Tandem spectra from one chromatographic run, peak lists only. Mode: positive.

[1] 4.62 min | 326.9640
ProductMz  RA
309.1082  1.00
133.0455  0.79
250.9289  0.64
221.0522  0.44
177.0471  0.36
89.0510  0.20
310.1082  0.19
239.0779  0.16
318.2411  0.14
283.1998  0.13
175.0252  0.08
308.1854  0.05
265.0987  0.05
222.0722  0.03
253.1795  0.02

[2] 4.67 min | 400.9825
ProductMz  RA
392.8156  1.00
383.2025  0.60
371.1912  0.27
384.2396  0.24
300.1512  0.21
341.2184  0.16
386.0524  0.15
382.2701  0.13
392.1485  0.11
201.0690  0.08
299.1540  0.08
301.2283  0.07
329.1898  0.05
372.2968  0.04
355.2692  0.04
365.2180  0.04
396.1093  0.04
337.3792  0.03

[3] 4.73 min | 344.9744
ProductMz  RA
328.0651  1.00
301.9948  0.48
327.2682  0.17
329.1507  0.13
330.1101  0.04
239.1667  0.03
257.9636  0.03
108.0928  0.03
302.9844  0.03
338.1132  0.03

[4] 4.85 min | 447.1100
ProductMz  RA
431.0951  1.00
429.1212  0.17
430.1933  0.12
438.1166  0.07
417.2127  0.06
343.0547  0.04
439.0312  0.03
411.2789  0.03
174.9240  0.02

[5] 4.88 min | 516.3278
ProductMz  RA
499.2411  1.00
498.2844  0.32
507.9298  0.19
507.1689  0.13
430.9974  0.09
379.8760  0.09
473.0828  0.07
480.5791  0.05
487.7694  0.05
500.3898  0.05
481.2975  0.05
472.2277  0.05
504.2440  0.04
418.1048  0.04
494.3154  0.03
437.2328  0.03
485.1206  0.03
396.0583  0.03

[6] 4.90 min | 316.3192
ProductMz  RA
298.1398  1.00
299.1177  0.70
263.0632  0.19
288.0688  0.15
285.9768  0.14
307.1242  0.14
270.2397  0.14
260.2038  0.10
272.1603  0.09
300.0091  0.09
211.1528  0.08
273.0505  0.07
289.0154  0.07
166.1755  0.06
219.0468  0.05
106.1161  0.05
180.9547  0.05
165.0607  0.05

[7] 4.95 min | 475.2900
ProductMz  RA
419.1873  1.00
458.2125  0.16
457.1842  0.14
363.1087  0.11
466.5454  0.08
445.2363  0.07
416.2123  0.07
415.1964  0.04
439.0688  0.04
419.8216  0.03
459.0775  0.02
355.3143  0.02

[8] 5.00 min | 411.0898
ProductMz  RA
393.1713  1.00
369.1525  0.51
394.2307  0.38
367.2603  0.16
389.0096  0.15
374.7581  0.15
402.4255  0.12
354.7304  0.09
403.0847  0.09
297.0764  0.07
405.8154  0.07
379.1228  0.07
389.7116  0.06
365.1306  0.06
392.1650  0.05
313.1384  0.05
311.2075  0.05
133.0723  0.05

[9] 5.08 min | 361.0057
ProductMz  RA
343.1253  1.00
327.0417  0.37
352.0599  0.12
344.2148  0.10
315.1774  0.08
333.1049  0.08
317.2321  0.08
319.1887  0.06
331.2248  0.05
353.1333  0.05
329.2621  0.05
325.2823  0.05
316.1355  0.04
345.0739  0.04
301.3150  0.04
285.3022  0.04
303.7744  0.04
326.1117  0.04

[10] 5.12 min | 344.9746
ProductMz  RA
327.1064  1.00
328.1537  0.69
328.9659  0.17
326.2347  0.15
302.9286  0.09
317.7504  0.08
116.1183  0.04
299.2184  0.04
303.9739  0.03
239.2426  0.03
309.1798  0.03
315.1534  0.02
133.1494  0.02
288.3310  0.02
283.2271  0.02

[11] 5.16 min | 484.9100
ProductMz  RA
344.9346  1.00
232.9383  0.95
250.9487  0.93
326.9245  0.43
362.9451  0.14
268.9589  0.10
214.9272  0.07
273.9617  0.06
296.8307  0.05
131.9326  0.05
223.0780  0.04
335.6844  0.04
449.2256  0.04
339.3761  0.04
319.9214  0.04

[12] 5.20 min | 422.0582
ProductMz  RA
404.0263  1.00
404.9051  0.19
386.0270  0.17
380.8586  0.16
328.8715  0.15
328.0338  0.06
413.4637  0.04
308.0461  0.02
398.9087  0.02

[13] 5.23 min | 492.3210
ProductMz  RA
393.8598  1.00
322.8900  0.68
398.8714  0.64
399.8594  0.53
299.8737  0.38
114.9618  0.36
207.9511  0.34
400.8488  0.29
205.9557  0.26
375.8855  0.21
304.8834  0.21
416.8782  0.20
397.8682  0.18
417.8672  0.16
93.9592  0.13
189.9401  0.13
475.8318  0.12
411.8712  0.12

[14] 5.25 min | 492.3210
ProductMz  RA
475.8311  1.00
474.8149  0.84
398.8358  0.36
450.8631  0.13
451.8162  0.08
416.8689  0.06
378.0404  0.04
483.4100  0.03
379.0624  0.03
397.7839  0.03

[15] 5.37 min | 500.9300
ProductMz  RA
459.8684  1.00
477.8266  0.14
483.1633  0.13
484.0371  0.13
482.1476  0.06
458.8444  0.05
387.1020  0.05
441.0187  0.04
491.6673  0.04
406.9805  0.03
492.4937  0.03
471.2884  0.02

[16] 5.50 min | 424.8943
ProductMz  RA
158.9026  1.00
407.0849  0.25
406.0560  0.17
330.8877  0.11
383.8616  0.09
310.9311  0.09
408.1022  0.07
389.1356  0.03
388.0598  0.03
365.1432  0.02
381.1908  0.02
395.2896  0.02

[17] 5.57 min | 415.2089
ProductMz  RA
119.0301  1.00
295.0698  0.29
397.1586  0.13
277.0305  0.09
398.0490  0.07
126.9868  0.07
133.0465  0.06
279.0845  0.06
406.0560  0.05
406.7602  0.05
91.1012  0.03
247.0422  0.03
327.0750  0.02
117.0980  0.02

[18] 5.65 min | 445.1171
ProductMz  RA
158.9629  1.00
359.0261  0.95
398.8533  0.67
341.0156  0.51
149.0439  0.38
304.8665  0.17
380.8430  0.14
167.0545  0.13
345.9373  0.12
327.8832  0.12
324.9858  0.11
251.9487  0.10
233.9382  0.09
91.0570  0.09
225.0406  0.08
133.0639  0.07
149.0587  0.06
232.9388  0.06

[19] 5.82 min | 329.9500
ProductMz  RA
312.0646  1.00
288.9090  0.39
311.2994  0.38
313.1196  0.25
320.9352  0.10
252.9950  0.05
225.2171  0.05
226.1227  0.04
216.0294  0.04
254.0017  0.04
251.0184  0.03
255.0607  0.03
163.1176  0.03
252.0431  0.03
269.2343  0.03
302.0497  0.03
320.3042  0.03
286.0909  0.02

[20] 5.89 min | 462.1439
ProductMz  RA
402.9597  1.00
444.0239  0.98
291.9372  0.89
386.8745  0.73
362.9080  0.63
404.9397  0.46
274.8774  0.23
420.9657  0.20
344.9000  0.20
229.9561  0.19
367.9172  0.19
292.8887  0.19
309.9511  0.19
368.8597  0.19
385.9230  0.19
426.9982  0.16
197.9498  0.16
119.0840  0.14

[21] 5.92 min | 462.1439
ProductMz  RA
445.0150  1.00
444.0255  0.38
367.9521  0.32
420.8892  0.29
427.2242  0.11
347.9379  0.08
453.3413  0.07
385.9261  0.07
368.9376  0.07
402.9431  0.06
432.0295  0.05
445.9948  0.03
419.8848  0.03
438.9858  0.03
418.2621  0.03
440.4053  0.02
402.0117  0.02
119.0933  0.02

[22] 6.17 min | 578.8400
ProductMz  RA
561.2252  1.00
158.9006  0.94
560.3527  0.58
561.9938  0.56
464.9810  0.30
563.1254  0.29
548.0380  0.25
569.5963  0.24
543.2878  0.19
549.2516  0.17
567.7338  0.16
537.5630  0.16
443.0464  0.15
382.2266  0.15
570.4146  0.12
551.7845  0.11
557.5798  0.10
535.3010  0.10

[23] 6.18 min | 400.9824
ProductMz  RA
400.9823  1.00
384.9511  0.01
300.8758  0.01
233.1502  0.01

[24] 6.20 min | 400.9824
ProductMz  RA
383.1718  1.00
384.0740  0.41
359.8640  0.32
300.1551  0.32
392.7363  0.32
385.9015  0.21
301.1802  0.16
371.2291  0.15
365.3364  0.12
373.2363  0.10
327.1983  0.09
299.1870  0.09
287.0720  0.09
306.9701  0.09
329.2119  0.08
382.2570  0.08
284.3488  0.07
341.1945  0.07

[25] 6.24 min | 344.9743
ProductMz  RA
327.0711  1.00
286.8940  0.54
268.8835  0.50
174.8975  0.48
326.0705  0.39
288.2878  0.35
344.9751  0.21
156.8871  0.20
109.1005  0.18
231.0042  0.17
275.1186  0.11
269.9750  0.10
171.9911  0.10
248.9001  0.08
192.9078  0.08
268.9760  0.08
304.9017  0.07
173.0801  0.07

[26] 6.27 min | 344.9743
ProductMz  RA
327.0949  1.00
326.1380  0.19
328.9579  0.18
328.1368  0.17
250.8531  0.12
309.0091  0.06
315.1036  0.05
299.2188  0.04
313.2415  0.04
248.9889  0.04
285.2558  0.03
304.0504  0.03
301.0875  0.03
317.2606  0.03
231.0896  0.03
335.6636  0.03
271.0804  0.02
243.0506  0.02

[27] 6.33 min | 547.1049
ProductMz  RA
431.0967  1.00
433.1125  0.43
359.0743  0.14
303.0498  0.13
158.9625  0.08
357.0602  0.08
285.0385  0.06
304.2592  0.06
213.1727  0.06
457.7328  0.05
247.8710  0.05
131.9843  0.05

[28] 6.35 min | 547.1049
ProductMz  RA
433.0844  1.00
530.1000  0.19
529.2828  0.16
505.8654  0.08
538.5219  0.08
517.1124  0.03

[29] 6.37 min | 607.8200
ProductMz  RA
590.6993  1.00
591.3850  0.24
589.4132  0.13
514.5587  0.06
494.0735  0.05
573.2892  0.05
599.5045  0.05
596.0383  0.05
564.2357  0.04
598.5770  0.04
493.1093  0.04
578.0847  0.03
547.2881  0.03
566.9326  0.03
572.3983  0.02

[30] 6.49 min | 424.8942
ProductMz  RA
158.8860  1.00
407.1338  0.36
406.1632  0.21
330.9244  0.10
408.1146  0.08
383.9199  0.07
389.2203  0.05
310.9786  0.04
416.3080  0.04
380.8166  0.04
291.1415  0.03
365.1266  0.03
369.1081  0.03
310.0784  0.03
395.1772  0.02
379.2029  0.02

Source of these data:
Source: Homo sapiens
Acquired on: LTQ Orbitrap Velos
Preparation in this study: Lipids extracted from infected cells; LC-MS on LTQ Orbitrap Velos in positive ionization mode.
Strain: 2B4
Time: 36 h post-infection
Material: cells
Treatment: icSARS-CoV delta ORF6 mutant infection
Method: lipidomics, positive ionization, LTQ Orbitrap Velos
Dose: MOI 5
Data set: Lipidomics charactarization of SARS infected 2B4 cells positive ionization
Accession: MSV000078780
